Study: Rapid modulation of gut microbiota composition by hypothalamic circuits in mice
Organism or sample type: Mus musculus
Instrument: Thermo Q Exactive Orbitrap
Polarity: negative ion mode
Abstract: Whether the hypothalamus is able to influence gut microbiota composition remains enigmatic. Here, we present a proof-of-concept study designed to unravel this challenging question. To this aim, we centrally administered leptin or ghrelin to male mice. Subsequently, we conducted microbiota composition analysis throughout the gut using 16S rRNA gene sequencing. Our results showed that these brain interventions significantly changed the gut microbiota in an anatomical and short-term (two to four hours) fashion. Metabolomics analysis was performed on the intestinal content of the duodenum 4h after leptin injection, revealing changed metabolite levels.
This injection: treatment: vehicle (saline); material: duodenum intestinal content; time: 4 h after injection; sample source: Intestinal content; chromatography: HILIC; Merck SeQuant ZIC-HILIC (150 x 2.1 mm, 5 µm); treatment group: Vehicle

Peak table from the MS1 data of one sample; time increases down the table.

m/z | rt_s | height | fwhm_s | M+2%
302.9680 | 468 | 6.9e5 | 13 | -
174.0178 | 468 | 6.7e5 | 13 | -
690.3192 | 468 | 6.5e5 | 13 | -
304.9649 | 468 | 5.7e5 | 13 | -
166.9946 | 468 | 2.9e5 | 62 | -
321.0459 | 468 | 2.8e5 | 16 | -
276.0360 | 468 | 2.2e5 | 19 | -
167.0028 | 468 | 2.0e5 | 20 | -
338.9263 | 468 | 1.9e5 | 16 | -
279.0356 | 468 | 1.8e5 | 16 | -
336.9288 | 468 | 1.8e5 | 16 | -
373.0449 | 468 | 1.6e5 | 16 | -
597.3047 | 468 | 1.6e5 | 16 | -
467.2986 | 468 | 1.6e5 | 16 | -
325.0776 | 468 | 1.5e5 | 23 | -
280.2361 | 468 | 1.2e5 | 49 | -
355.0096 | 468 | 1.0e5 | 16 | -
113.0006 | 468 | 9.0e4 | 59 | -
166.0157 | 468 | 8.6e4 | 36 | -
283.2629 | 468 | 8.2e4 | 20 | -
90.9928 | 468 | 8.2e4 | 65 | -
295.2278 | 468 | 8.1e4 | 55 | -
124.0165 | 468 | 7.8e4 | 49 | -
253.0313 | 468 | 7.7e4 | 19 | -
327.2332 | 468 | 7.0e4 | 69 | -
438.2627 | 472 | 5.6e5 | 13 | -
184.9589 | 472 | 3.0e5 | 13 | -
182.9978 | 472 | 2.1e5 | 33 | -
187.0984 | 472 | 1.0e5 | 59 | -
127.0049 | 472 | 9.5e4 | 32 | -
131.0726 | 472 | 8.9e4 | 75 | -
118.0061 | 472 | 7.7e4 | 55 | -
122.0260 | 472 | 7.0e4 | 29 | -
211.0291 | 472 | 6.5e4 | 33 | -
102.0206 | 472 | 6.3e4 | 62 | -
399.2616 | 475 | 2.2e5 | 20 | -
273.0201 | 475 | 1.8e5 | 42 | -
177.0415 | 475 | 1.1e5 | 23 | -
231.9319 | 478 | 8.6e5 | 13 | -
149.0465 | 478 | 7.5e5 | 16 | -
677.3434 | 478 | 7.1e5 | 10 | -
68.9959 | 478 | 6.7e5 | 23 | -
71.0139 | 478 | 6.1e5 | 23 | -
263.1397 | 478 | 4.4e5 | 10 | -
204.0307 | 478 | 3.6e5 | 13 | -
269.0875 | 478 | 3.0e5 | 20 | -
90.9804 | 478 | 2.6e5 | 13 | -
190.9292 | 478 | 2.5e5 | 23 | -
281.0876 | 478 | 2.3e5 | 13 | -
169.0517 | 478 | 2.2e5 | 59 | -
256.0593 | 478 | 2.0e5 | 13 | -
205.0358 | 478 | 1.7e5 | 33 | -
245.9842 | 478 | 1.1e5 | 55 | -
142.0521 | 478 | 1.0e5 | 78 | -
137.0256 | 478 | 9.3e4 | 52 | -
91.0172 | 478 | 7.7e4 | 26 | -
138.9719 | 478 | 7.6e4 | 36 | -
245.0074 | 478 | 7.5e4 | 36 | -
128.9609 | 478 | 5.9e4 | 13 | -
63.9925 | 478 | 5.9e4 | 13 | -
248.0777 | 478 | 5.1e4 | 23 | -
119.0247 | 478 | 4.3e4 | 26 | -
141.0318 | 478 | 4.0e4 | 23 | -
423.2749 | 478 | 3.5e4 | 23 | -
277.2171 | 478 | 3.5e4 | 30 | -
220.0830 | 482 | 4.1e5 | 13 | -
111.0213 | 482 | 4.0e5 | 72 | -
326.2085 | 482 | 3.0e5 | 17 | -
91.0274 | 482 | 2.9e5 | 36 | -
443.2872 | 482 | 2.6e5 | 13 | -
91.0147 | 482 | 1.2e5 | 39 | -
431.2323 | 482 | 6.6e4 | 23 | -
326.2420 | 482 | 4.4e4 | 13 | -
188.0570 | 482 | 3.3e4 | 17 | -
82.9614 | 485 | 4.0e5 | 13 | -
155.0109 | 485 | 4.0e5 | 17 | -
112.9893 | 485 | 6.2e4 | 30 | -
113.0257 | 488 | 4.8e5 | 33 | -
411.2612 | 488 | 1.2e5 | 13 | -
385.2457 | 492 | 6.1e5 | 13 | -
256.0938 | 492 | 3.7e5 | 13 | -
348.1934 | 492 | 2.0e5 | 20 | -
471.2830 | 492 | 6.1e4 | 20 | -
429.2179 | 492 | 5.1e4 | 13 | -
143.0361 | 495 | 7.7e5 | 17 | -
524.2985 | 495 | 5.6e5 | 10 | -
101.0254 | 495 | 4.1e5 | 17 | -
131.0362 | 495 | 3.7e5 | 36 | -
800.5472 | 495 | 2.4e5 | 10 | -
358.1984 | 495 | 1.8e5 | 13 | -
461.2438 | 495 | 1.6e5 | 20 | -
346.1988 | 495 | 8.5e4 | 13 | -
120.0137 | 495 | 6.8e4 | 17 | -
189.0414 | 495 | 6.5e4 | 72 | -
514.3249 | 495 | 5.7e4 | 13 | -
125.0257 | 495 | 5.6e4 | 46 | -
344.2192 | 498 | 6.5e5 | 20 | -
526.3238 | 498 | 3.2e5 | 16 | -
144.1041 | 498 | 1.7e5 | 23 | -
378.2036 | 498 | 1.4e5 | 13 | -
441.2716 | 498 | 1.1e5 | 17 | -
470.2982 | 498 | 9.2e4 | 17 | -
540.3396 | 498 | 6.7e4 | 20 | -
374.1671 | 498 | 5.2e4 | 13 | -
185.0939 | 498 | 2.6e4 | 17 | -
213.1249 | 501 | 5.2e5 | 13 | -
332.1650 | 501 | 3.4e5 | 13 | -
313.1769 | 501 | 3.2e5 | 13 | -
334.1772 | 505 | 4.9e5 | 16 | -
184.0753 | 505 | 4.8e5 | 16 | -
492.3131 | 505 | 4.1e5 | 10 | -
238.1299 | 505 | 1.9e5 | 16 | -
455.2474 | 505 | 1.5e5 | 16 | -
186.0725 | 505 | 1.3e5 | 13 | -
211.0939 | 505 | 1.2e5 | 20 | -
195.1013 | 505 | 1.1e5 | 10 | -
676.3399 | 508 | 4.7e5 | 13 | -
180.0167 | 508 | 4.7e5 | 13 | -
269.0874 | 508 | 3.5e5 | 19 | -
571.3468 | 508 | 1.8e5 | 16 | -
778.5635 | 508 | 1.1e5 | 19 | -
140.0113 | 508 | 9.1e4 | 13 | -
91.0172 | 508 | 8.3e4 | 68 | -
279.0838 | 508 | 6.8e4 | 10 | -
173.0100 | 511 | 8.7e5 | 19 | -
266.0878 | 511 | 7.8e5 | 16 | -
119.0362 | 511 | 7.5e5 | 16 | -
229.9977 | 511 | 6.5e5 | 55 | -
209.0672 | 511 | 6.1e5 | 13 | -
358.1773 | 511 | 5.8e5 | 13 | -
237.0255 | 511 | 5.4e5 | 13 | -
248.1146 | 511 | 5.3e5 | 23 | -
429.2723 | 511 | 5.1e5 | 9 | -
129.0206 | 511 | 4.4e5 | 51 | -
405.2144 | 511 | 4.0e5 | 9 | -
99.0096 | 511 | 3.9e5 | 16 | -
592.2253 | 511 | 3.5e5 | 9 | -
372.2146 | 511 | 3.4e5 | 13 | -
498.2907 | 511 | 3.4e5 | 19 | -
500.3084 | 511 | 3.2e5 | 13 | -
527.3187 | 511 | 3.0e5 | 9 | -
220.0831 | 511 | 2.7e5 | 19 | -
486.2928 | 511 | 2.6e5 | 16 | -
567.3515 | 511 | 2.6e5 | 13 | -
383.2300 | 511 | 2.5e5 | 16 | -
231.1354 | 511 | 2.4e5 | 16 | -
456.2824 | 511 | 2.3e5 | 13 | -
188.0935 | 511 | 2.2e5 | 36 | -
312.1924 | 511 | 2.0e5 | 9 | -
255.0721 | 511 | 2.0e5 | 16 | -
369.1043 | 511 | 1.9e5 | 9 | -
111.0101 | 511 | 1.9e5 | 16 | -
475.2198 | 511 | 1.7e5 | 16 | -
217.1197 | 511 | 1.4e5 | 22 | -
484.3135 | 511 | 1.3e5 | 13 | -
461.2405 | 511 | 1.3e5 | 16 | -
324.1929 | 511 | 1.0e5 | 16 | -
392.1828 | 511 | 9.4e4 | 22 | -
118.0523 | 511 | 7.6e4 | 49 | -
177.0300 | 511 | 6.5e4 | 16 | -
406.1971 | 511 | 6.3e4 | 22 | -
121.0055 | 511 | 5.1e4 | 29 | -
138.0321 | 511 | 4.7e4 | 22 | -
358.1985 | 514 | 8.5e5 | 13 | -
322.1539 | 514 | 8.0e5 | 16 | 31
140.9873 | 514 | 7.4e5 | 19 | -
145.0154 | 514 | 5.9e5 | 32 | -
289.0693 | 514 | 5.6e5 | 10 | -
344.1828 | 514 | 5.4e5 | 16 | -
197.0132 | 514 | 5.3e5 | 16 | -
147.0310 | 514 | 4.1e5 | 39 | -
451.2325 | 514 | 3.9e5 | 13 | -
362.1754 | 514 | 3.7e5 | 16 | -
135.0311 | 514 | 3.6e5 | 22 | -
442.2670 | 514 | 3.0e5 | 16 | -
154.9997 | 514 | 3.0e5 | 39 | -
512.2683 | 514 | 2.8e5 | 22 | -
137.1057 | 514 | 2.6e5 | 13 | -
429.2353 | 514 | 2.4e5 | 13 | -
268.0825 | 514 | 2.3e5 | 13 | -
112.0529 | 514 | 2.1e5 | 19 | -
276.0175 | 514 | 2.0e5 | 13 | -
354.1259 | 514 | 1.9e5 | 13 | -
124.9927 | 514 | 1.6e5 | 16 | -
300.0396 | 514 | 1.5e5 | 9 | -
466.2401 | 514 | 1.4e5 | 13 | -
172.9588 | 514 | 1.3e5 | 16 | -
541.3347 | 514 | 1.1e5 | 13 | -
163.0623 | 514 | 1.1e5 | 42 | -
330.1495 | 514 | 1.0e5 | 19 | -
334.1541 | 514 | 9.3e4 | 23 | -
403.2010 | 514 | 9.0e4 | 22 | -
168.9821 | 514 | 8.5e4 | 16 | -
557.3308 | 514 | 8.3e4 | 13 | -
528.3024 | 514 | 7.4e4 | 29 | -
96.9611 | 514 | 5.4e4 | 26 | -
140.0365 | 514 | 4.5e4 | 39 | -
132.0136 | 514 | 4.2e4 | 39 | -
159.0310 | 514 | 4.1e4 | 16 | -
128.9342 | 517 | 8.5e5 | 19 | -
